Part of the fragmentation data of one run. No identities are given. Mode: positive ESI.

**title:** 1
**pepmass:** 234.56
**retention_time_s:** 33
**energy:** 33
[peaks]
188.14	0.07
189.05	0.18
202.91	0.06
206.96	0.08
215.97	1.00
217.00	0.44
234.94	0.21

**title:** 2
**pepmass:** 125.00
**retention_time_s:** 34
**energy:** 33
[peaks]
84.86	0.09
92.91	0.09
106.13	0.10
106.87	1.00
124.93	0.30

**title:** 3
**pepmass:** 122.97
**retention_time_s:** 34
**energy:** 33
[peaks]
104.80	1.00
122.93	0.04

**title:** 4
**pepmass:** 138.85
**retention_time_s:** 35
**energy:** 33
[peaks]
68.79	0.06
80.96	0.05
82.85	0.09
92.82	0.42
94.00	0.04
95.04	0.05
96.03	0.04
108.87	0.05
110.12	0.11
110.89	0.08
119.98	0.26
120.87	1.00
129.48	0.12
139.02	0.56

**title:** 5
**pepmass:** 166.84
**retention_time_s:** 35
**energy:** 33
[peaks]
134.89	0.10
148.79	1.00
166.65	0.06

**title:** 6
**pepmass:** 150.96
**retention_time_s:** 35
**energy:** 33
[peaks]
132.89	1.00
150.73	0.09

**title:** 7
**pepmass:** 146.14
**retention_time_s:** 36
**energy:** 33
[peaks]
71.91	0.49
74.93	0.24
111.87	0.13
114.83	0.09
129.06	1.00
146.13	0.05

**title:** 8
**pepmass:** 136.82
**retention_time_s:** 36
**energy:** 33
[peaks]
80.95	0.08
89.05	0.04
90.01	0.08
90.86	0.09
92.98	0.34
100.27	0.04
103.84	0.08
107.84	0.13
108.97	0.08
117.80	1.00
118.82	0.75
137.01	0.61

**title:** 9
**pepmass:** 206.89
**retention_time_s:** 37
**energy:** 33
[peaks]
122.88	1.00

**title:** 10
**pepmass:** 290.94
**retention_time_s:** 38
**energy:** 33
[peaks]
206.75	1.00

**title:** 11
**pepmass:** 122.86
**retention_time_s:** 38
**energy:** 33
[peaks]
122.73	1.00

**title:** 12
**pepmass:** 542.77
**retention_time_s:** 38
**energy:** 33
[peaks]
290.84	0.16
374.90	0.06
458.73	1.00

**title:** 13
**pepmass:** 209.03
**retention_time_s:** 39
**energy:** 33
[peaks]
122.87	0.10
124.95	0.16
190.98	0.61
192.01	1.00
193.03	0.08

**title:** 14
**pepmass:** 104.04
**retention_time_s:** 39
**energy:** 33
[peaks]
104.02	1.00

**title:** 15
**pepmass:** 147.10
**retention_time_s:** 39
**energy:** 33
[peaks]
129.86	1.00

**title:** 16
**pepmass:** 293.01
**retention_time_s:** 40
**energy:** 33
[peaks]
129.93	0.08
146.96	1.00

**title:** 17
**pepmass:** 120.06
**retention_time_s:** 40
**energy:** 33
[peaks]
73.87	0.86
101.89	1.00
119.90	0.56

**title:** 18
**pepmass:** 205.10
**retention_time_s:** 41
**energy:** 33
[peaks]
169.14	0.08
169.95	0.39
186.10	0.13
187.07	1.00
187.92	0.06

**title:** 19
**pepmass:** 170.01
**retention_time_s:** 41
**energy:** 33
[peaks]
55.89	0.06
71.98	0.04
73.86	0.33
77.84	0.97
102.00	0.05
123.12	0.17
134.09	0.06
141.00	0.23
150.89	0.22
151.92	1.00
153.02	0.07

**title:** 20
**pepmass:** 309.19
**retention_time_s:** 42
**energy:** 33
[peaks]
273.19	0.22
291.04	1.00

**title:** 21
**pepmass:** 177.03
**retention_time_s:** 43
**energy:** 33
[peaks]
60.80	0.16
134.00	0.74
158.03	0.06
159.04	1.00
159.95	0.08

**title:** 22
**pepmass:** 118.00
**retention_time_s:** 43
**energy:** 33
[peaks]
87.01	0.09
99.88	0.37
100.88	0.03
117.99	1.00

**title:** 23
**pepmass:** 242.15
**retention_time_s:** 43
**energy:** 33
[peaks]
79.77	1.00

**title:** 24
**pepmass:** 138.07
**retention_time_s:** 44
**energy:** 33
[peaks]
90.84	0.04
93.07	0.01
108.90	0.01
118.95	0.09
119.98	0.02
138.03	1.00

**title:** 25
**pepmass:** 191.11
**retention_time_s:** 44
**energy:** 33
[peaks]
61.78	0.22
173.08	1.00
174.06	0.32

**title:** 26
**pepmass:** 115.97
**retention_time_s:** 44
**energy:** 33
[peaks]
69.92	0.37
115.95	1.00

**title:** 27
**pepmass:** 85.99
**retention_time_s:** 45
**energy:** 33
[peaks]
84.89	0.02
85.86	1.00

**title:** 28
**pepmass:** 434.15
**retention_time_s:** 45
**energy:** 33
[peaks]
255.04	0.54
416.13	0.15
416.99	1.00

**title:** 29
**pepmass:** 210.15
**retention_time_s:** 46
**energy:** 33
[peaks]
193.02	1.00

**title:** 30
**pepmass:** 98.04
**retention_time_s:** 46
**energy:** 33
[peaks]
97.98	1.00

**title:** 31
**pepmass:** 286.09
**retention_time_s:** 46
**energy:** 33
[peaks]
124.04	1.00
251.16	0.05

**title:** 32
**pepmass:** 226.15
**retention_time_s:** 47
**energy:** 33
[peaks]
102.94	0.21
123.86	1.00
124.94	0.06

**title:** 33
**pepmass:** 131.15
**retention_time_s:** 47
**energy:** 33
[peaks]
113.99	1.00
130.94	0.17

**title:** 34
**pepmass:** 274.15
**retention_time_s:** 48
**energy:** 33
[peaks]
198.99	1.00
200.03	0.05

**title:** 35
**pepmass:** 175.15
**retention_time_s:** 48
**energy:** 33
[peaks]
111.95	1.00
128.22	0.24
128.97	0.73
156.95	0.31

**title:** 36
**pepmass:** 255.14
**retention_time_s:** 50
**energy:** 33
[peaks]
122.92	1.00

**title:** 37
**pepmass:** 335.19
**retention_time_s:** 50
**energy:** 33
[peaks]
122.90	1.00

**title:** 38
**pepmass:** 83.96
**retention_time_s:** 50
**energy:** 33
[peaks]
84.02	1.00

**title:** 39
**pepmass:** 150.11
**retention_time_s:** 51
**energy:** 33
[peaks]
103.01	0.02
103.96	0.01
121.07	0.01
122.02	0.03
122.96	0.13
130.96	0.04
131.88	0.09
132.99	0.04
150.09	1.00

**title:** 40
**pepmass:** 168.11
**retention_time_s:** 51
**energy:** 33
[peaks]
84.01	0.05
121.01	0.08
121.97	0.13
149.01	0.05
149.93	0.20
150.85	1.00

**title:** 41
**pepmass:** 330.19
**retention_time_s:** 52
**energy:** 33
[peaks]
241.14	0.06
259.06	0.45
277.08	0.09
294.39	0.13
295.03	1.00
312.95	0.08

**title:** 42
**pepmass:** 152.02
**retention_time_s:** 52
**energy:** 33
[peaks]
123.00	0.59
123.88	0.10
132.86	0.15
134.16	0.20
135.02	1.00
152.00	0.05

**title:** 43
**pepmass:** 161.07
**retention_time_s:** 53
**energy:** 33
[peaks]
129.96	1.00
130.94	0.07
161.08	0.30

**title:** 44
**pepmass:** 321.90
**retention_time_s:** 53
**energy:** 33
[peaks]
277.86	1.00

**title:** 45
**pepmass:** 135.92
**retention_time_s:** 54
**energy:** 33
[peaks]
88.97	0.01
135.91	1.00

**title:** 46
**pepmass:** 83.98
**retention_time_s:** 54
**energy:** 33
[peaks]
83.86	1.00

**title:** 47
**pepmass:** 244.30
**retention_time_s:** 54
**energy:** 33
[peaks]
83.92	1.00
84.92	0.05
215.17	0.41
216.34	0.07
225.05	0.05
226.10	0.07
227.03	0.09

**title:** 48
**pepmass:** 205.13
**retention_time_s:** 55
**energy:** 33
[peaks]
83.89	0.04
149.06	0.10
169.18	0.09
169.96	0.32
184.14	0.05
186.00	0.31
187.03	1.00
188.07	0.06

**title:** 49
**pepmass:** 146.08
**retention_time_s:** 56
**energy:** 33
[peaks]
59.97	0.07
85.83	0.12
86.79	0.47
103.99	0.36
127.11	0.05
127.90	0.53
128.92	0.31
145.97	1.00

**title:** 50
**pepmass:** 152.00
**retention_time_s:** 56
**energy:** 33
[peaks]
108.93	0.01
110.03	0.03
123.09	0.06
124.02	0.01
133.07	0.01
134.36	0.03
135.00	0.21
136.07	0.01
152.03	1.00

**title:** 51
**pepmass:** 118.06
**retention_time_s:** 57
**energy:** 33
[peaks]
71.84	1.00
117.93	0.31

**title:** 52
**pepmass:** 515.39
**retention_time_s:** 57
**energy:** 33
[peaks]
258.13	0.08
284.28	0.13
297.32	0.07
341.38	1.00
342.34	0.18
432.36	0.23
433.35	0.05
458.32	0.31
459.30	0.08
469.35	0.22
470.42	0.06
472.30	0.08
497.42	0.21
498.36	0.05

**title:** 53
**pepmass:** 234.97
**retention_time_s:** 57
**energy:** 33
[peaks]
117.92	1.00
190.06	0.10
216.34	0.05
217.09	0.13
235.12	0.04

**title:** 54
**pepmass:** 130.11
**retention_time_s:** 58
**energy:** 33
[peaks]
85.02	0.11
111.84	0.92
129.97	1.00

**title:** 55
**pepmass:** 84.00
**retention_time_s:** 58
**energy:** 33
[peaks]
83.92	1.00

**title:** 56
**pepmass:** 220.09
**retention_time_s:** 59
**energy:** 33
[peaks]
135.99	0.06
169.91	0.30
173.99	1.00
175.10	0.09
187.01	0.15
201.24	0.13
201.99	0.63
203.10	0.12

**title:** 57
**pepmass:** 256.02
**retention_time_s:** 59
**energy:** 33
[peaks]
123.95	1.00

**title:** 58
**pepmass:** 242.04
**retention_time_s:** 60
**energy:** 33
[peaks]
224.96	1.00

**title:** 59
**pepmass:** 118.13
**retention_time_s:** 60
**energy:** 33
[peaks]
71.88	1.00
99.76	0.05
117.95	0.89

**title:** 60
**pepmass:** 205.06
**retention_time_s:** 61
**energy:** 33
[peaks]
145.05	0.04
149.00	0.11
169.04	0.09
169.99	0.24
186.01	0.34
187.04	1.00
188.00	0.05

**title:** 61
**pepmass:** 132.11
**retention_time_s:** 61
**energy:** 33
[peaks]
68.95	0.04
84.99	0.01
87.01	0.06
112.92	0.01
114.00	0.04
132.04	1.00

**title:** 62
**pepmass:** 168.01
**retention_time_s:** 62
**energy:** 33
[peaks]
149.86	1.00

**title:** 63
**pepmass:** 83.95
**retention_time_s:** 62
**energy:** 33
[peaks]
83.90	1.00

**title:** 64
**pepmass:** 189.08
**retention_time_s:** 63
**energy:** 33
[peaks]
83.93	0.73
125.98	0.40
142.94	0.31
170.33	0.10
171.15	1.00
172.17	0.05

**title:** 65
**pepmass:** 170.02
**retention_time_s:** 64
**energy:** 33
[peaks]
123.97	1.00
153.09	0.28

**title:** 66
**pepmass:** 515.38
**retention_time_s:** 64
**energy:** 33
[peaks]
258.06	0.07
284.33	0.14
295.31	0.11
297.32	0.06
298.25	0.05
341.32	0.70
342.28	0.13
432.39	0.51
433.34	0.11
446.33	0.05
458.37	1.00
459.34	0.24
469.39	0.15
472.39	0.34
473.45	0.08
484.41	0.08
497.34	0.24
498.47	0.07

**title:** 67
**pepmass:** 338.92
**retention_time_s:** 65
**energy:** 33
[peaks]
123.90	0.07
153.07	0.05
169.94	1.00

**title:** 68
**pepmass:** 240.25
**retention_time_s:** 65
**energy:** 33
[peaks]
197.20	1.00
198.12	0.13
211.13	0.33
212.22	0.05
223.12	0.04

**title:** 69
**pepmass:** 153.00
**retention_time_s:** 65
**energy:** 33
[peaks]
106.86	0.34
124.95	0.18
135.83	1.00

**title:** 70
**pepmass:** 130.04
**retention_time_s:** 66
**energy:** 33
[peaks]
83.84	1.00
130.06	0.93

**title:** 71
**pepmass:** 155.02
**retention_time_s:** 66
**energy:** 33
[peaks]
106.95	0.07
107.86	0.28
108.92	0.23
136.87	1.00
137.96	0.74

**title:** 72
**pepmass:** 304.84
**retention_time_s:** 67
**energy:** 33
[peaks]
136.10	0.07
152.91	1.00

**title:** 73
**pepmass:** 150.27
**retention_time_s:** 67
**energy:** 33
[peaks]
103.97	0.33
132.00	0.30
132.94	1.00

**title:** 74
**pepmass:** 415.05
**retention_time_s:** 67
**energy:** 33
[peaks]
263.03	1.00

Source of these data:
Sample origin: Nicotiana tabacum
Run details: strain: White Burley; method: LC-MS positive ion mode, Thermo LTQ; material: leaf
Title: M-CMV infected Nicotiana tabacum
